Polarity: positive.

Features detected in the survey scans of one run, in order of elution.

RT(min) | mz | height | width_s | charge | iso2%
17.82 | 625.648 | 1.6e1 | 5 | - | -
17.83 | 272.889 | 5.7e1 | 3 | - | -
17.83 | 312.887 | 4.2e1 | 3 | - | -
17.83 | 240.888 | 3.4e1 | 3 | - | -
17.83 | 112.963 | 5.3e1 | 4 | - | -
17.83 | 271.892 | 4.9e1 | 4 | - | -
17.83 | 520.717 | 4.1e1 | 4 | - | -
17.83 | 125.965 | 3.5e1 | 5 | - | -
17.83 | 287.896 | 3.5e1 | 5 | - | -
17.83 | 508.716 | 2.5e1 | 5 | - | -
17.84 | 475.722 | 2.3e1 | 4 | - | -
17.85 | 420.788 | 3.9e1 | 3 | - | -
17.85 | 139.466 | 1.7e1 | 4 | - | -
17.87 | 425.766 | 3.0e1 | 5 | - | -
17.87 | 138.971 | 2.9e1 | 2 | - | -
17.87 | 153.988 | 2.7e1 | 4 | - | -
17.87 | 146.984 | 1.9e1 | 4 | - | -
17.88 | 253.907 | 4.7e1 | 3 | - | -
17.88 | 262.864 | 2.7e1 | 3 | - | -
17.88 | 455.760 | 1.2e1 | 4 | - | -
17.88 | 513.671 | 1.2e1 | 3 | - | -
17.88 | 341.810 | 6.3e1 | 4 | - | -
17.88 | 133.928 | 5.0e1 | 3 | - | -
17.88 | 174.956 | 4.9e1 | 3 | - | -
17.88 | 313.908 | 1.6e1 | 4 | - | -
17.89 | 117.938 | 2.2e1 | 4 | - | -
17.90 | 109.021 | 1.4e1 | 5 | - | -
17.91 | 145.933 | 5.1e1 | 7 | - | -
17.91 | 156.971 | 4.8e1 | 13 | - | -
17.91 | 158.000 | 2.4e1 | 5 | - | -
17.91 | 187.955 | 1.8e1 | 3 | - | -
17.93 | 112.959 | 5.1e1 | 13 | - | -
17.93 | 117.934 | 2.3e1 | 5 | - | -
17.93 | 398.764 | 1.8e1 | 6 | - | -
17.93 | 102.510 | 8.6e0 | 4 | - | -
17.94 | 512.820 | 4.2e1 | 10 | - | -
17.94 | 124.955 | 1.6e1 | 3 | - | -
17.94 | 208.419 | 1.2e1 | 2 | - | -
17.94 | 148.470 | 1.1e1 | 4 | - | -
17.95 | 171.993 | 6.1e1 | 16 | - | -
17.95 | 146.979 | 2.8e1 | 4 | - | -
17.95 | 125.963 | 1.9e1 | 4 | - | -
17.95 | 109.019 | 1.8e1 | 6 | - | -
17.95 | 125.471 | 1.3e1 | 7 | - | -
17.96 | 110.519 | 3.7e1 | 15 | - | -
17.96 | 273.896 | 1.2e1 | 3 | - | -
17.96 | 143.039 | 9.1e0 | 6 | - | -
17.97 | 127.458 | 1.4e1 | 5 | - | -
17.97 | 136.461 | 1.3e1 | 7 | - | -
17.97 | 127.972 | 1.0e1 | 4 | - | -
17.97 | 245.863 | 9.1e0 | 5 | - | -
17.98 | 260.878 | 4.2e1 | 5 | - | -
17.98 | 127.965 | 1.5e1 | 4 | - | -
17.98 | 140.997 | 1.5e1 | 5 | - | -
17.99 | 149.954 | 3.9e1 | 7 | - | -
17.99 | 143.962 | 3.9e1 | 5 | - | -
17.99 | 480.717 | 3.1e1 | 5 | - | -
17.99 | 201.004 | 2.1e1 | 4 | - | -
17.99 | 420.779 | 1.8e1 | 5 | - | -
17.99 | 187.959 | 1.6e1 | 4 | - | -
17.99 | 230.877 | 1.1e1 | 2 | - | -
17.99 | 148.468 | 1.0e1 | 4 | - | -
18.00 | 176.976 | 1.9e1 | 6 | - | -
18.00 | 238.369 | 1.7e1 | 5 | - | -
18.00 | 361.797 | 1.7e1 | 3 | - | -
18.00 | 714.565 | 9.1e0 | 4 | - | -
18.01 | 299.909 | 4.0e1 | 7 | - | -
18.01 | 242.887 | 2.0e1 | 5 | - | -
18.01 | 291.856 | 1.6e1 | 9 | - | -
18.02 | 117.937 | 2.9e1 | 8 | - | -
18.03 | 318.797 | 3.2e1 | 4 | - | -
18.03 | 409.793 | 1.8e1 | 4 | - | -
18.04 | 183.981 | 2.2e1 | 4 | - | -
18.05 | 275.893 | 5.5e1 | 5 | - | -
18.05 | 171.996 | 4.6e1 | 6 | - | -
18.05 | 126.964 | 2.1e1 | 6 | - | -
18.05 | 180.992 | 1.7e1 | 8 | - | -
18.05 | 404.801 | 1.7e1 | 5 | - | -
18.06 | 146.980 | 2.9e1 | 3 | - | -
18.06 | 165.984 | 1.4e1 | 3 | - | -
18.06 | 478.730 | 1.3e1 | 3 | - | -
18.07 | 480.720 | 3.6e1 | 6 | - | -
18.07 | 276.897 | 3.4e1 | 11 | - | -
18.07 | 144.982 | 2.3e1 | 9 | - | -
18.07 | 375.797 | 1.0e1 | 5 | - | -
18.08 | 131.977 | 1.9e1 | 4 | - | -
18.08 | 451.779 | 1.6e1 | 4 | - | -
18.08 | 218.867 | 1.1e1 | 4 | - | -
18.09 | 285.895 | 2.3e1 | 3 | - | -
18.09 | 157.999 | 1.9e1 | 4 | - | -
18.09 | 294.867 | 1.4e1 | 3 | - | -
18.09 | 136.460 | 1.3e1 | 3 | - | -
18.10 | 328.883 | 8.1e0 | 5 | - | -
18.10 | 263.868 | 5.0e1 | 20 | - | -
18.10 | 406.790 | 2.1e1 | 5 | - | -
18.10 | 130.013 | 9.1e0 | 4 | - | -
18.11 | 275.888 | 3.6e1 | 3 | - | -
18.11 | 125.971 | 1.5e1 | 6 | - | -
18.11 | 129.955 | 1.4e1 | 6 | - | -
18.11 | 455.764 | 1.2e1 | 4 | - | -
